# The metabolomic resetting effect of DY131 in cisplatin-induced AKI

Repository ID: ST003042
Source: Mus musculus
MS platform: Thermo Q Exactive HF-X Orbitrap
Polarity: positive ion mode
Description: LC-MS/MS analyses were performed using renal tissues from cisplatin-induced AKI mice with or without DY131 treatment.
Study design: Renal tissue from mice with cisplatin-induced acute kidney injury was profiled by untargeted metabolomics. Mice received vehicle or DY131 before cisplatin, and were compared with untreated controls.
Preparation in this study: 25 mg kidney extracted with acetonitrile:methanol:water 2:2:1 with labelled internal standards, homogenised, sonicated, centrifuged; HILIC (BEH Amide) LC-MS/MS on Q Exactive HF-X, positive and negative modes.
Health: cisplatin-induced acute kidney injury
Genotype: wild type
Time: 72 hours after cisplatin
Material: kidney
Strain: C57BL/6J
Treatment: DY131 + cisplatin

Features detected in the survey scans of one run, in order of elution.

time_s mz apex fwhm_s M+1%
690 272.1 7.9e3 7 -
690 298.1 5.9e3 8 -
691 85.1 2.7e4 12 -
691 91.1 1.6e4 20 -
691 75.1 8.4e3 9 -
692 213.2 2.0e4 40 -
692 381.2 8.3e3 46 -
693 217.1 7.0e3 8 -
693 329.2 6.3e3 11 -
695 142.1 8.9e4 46 -
695 236.1 3.2e4 28 -
695 241.1 1.1e4 13 -
695 233.9 9.2e3 16 -
695 161.0 7.1e3 14 -
697 201.1 7.6e3 11 -
698 169.1 2.2e5 9 -
698 288.3 1.9e5 11 -
698 124.1 8.1e4 17 -
698 187.1 5.5e4 9 -
698 225.2 1.4e4 17 -
698 684.2 1.1e4 55 70
698 75.1 9.4e3 6 -
698 265.0 8.1e3 19 -
698 365.1 7.7e3 12 -
698 233.0 6.6e3 13 -
698 307.2 6.1e3 10 -
699 113.1 5.0e4 8 -
699 284.1 7.6e3 9 -
699 786.6 6.7e3 10 -
699 72.1 5.7e3 13 -
700 95.1 4.7e4 10 -
700 292.1 6.7e3 10 -
700 192.1 6.4e3 15 -
700 433.3 6.2e3 7 -
701 279.2 7.5e3 17 -
702 194.2 1.3e5 28 -
702 113.1 5.0e4 13 -
702 75.1 1.5e4 11 -
703 251.2 9.3e3 13 -
704 85.1 3.1e4 5 -
704 223.1 8.6e3 19 -
704 386.1 5.9e3 14 -
705 197.1 1.3e4 35 -
706 248.1 7.0e3 10 -
707 169.1 2.0e5 9 -
707 182.1 3.2e4 18 -
707 284.2 8.3e3 10 -
708 256.3 8.3e4 22 -
710 242.2 1.2e4 56 -
710 420.3 5.5e3 7 -
711 72.1 7.7e3 7 -
712 288.3 2.0e5 9 -
712 208.2 1.8e5 5 -
712 257.3 1.6e4 12 -
712 538.2 1.2e4 69 -
712 246.1 5.5e3 14 -
713 194.2 1.2e5 10 -
715 254.1 7.5e3 5 -
719 256.3 8.2e4 8 -
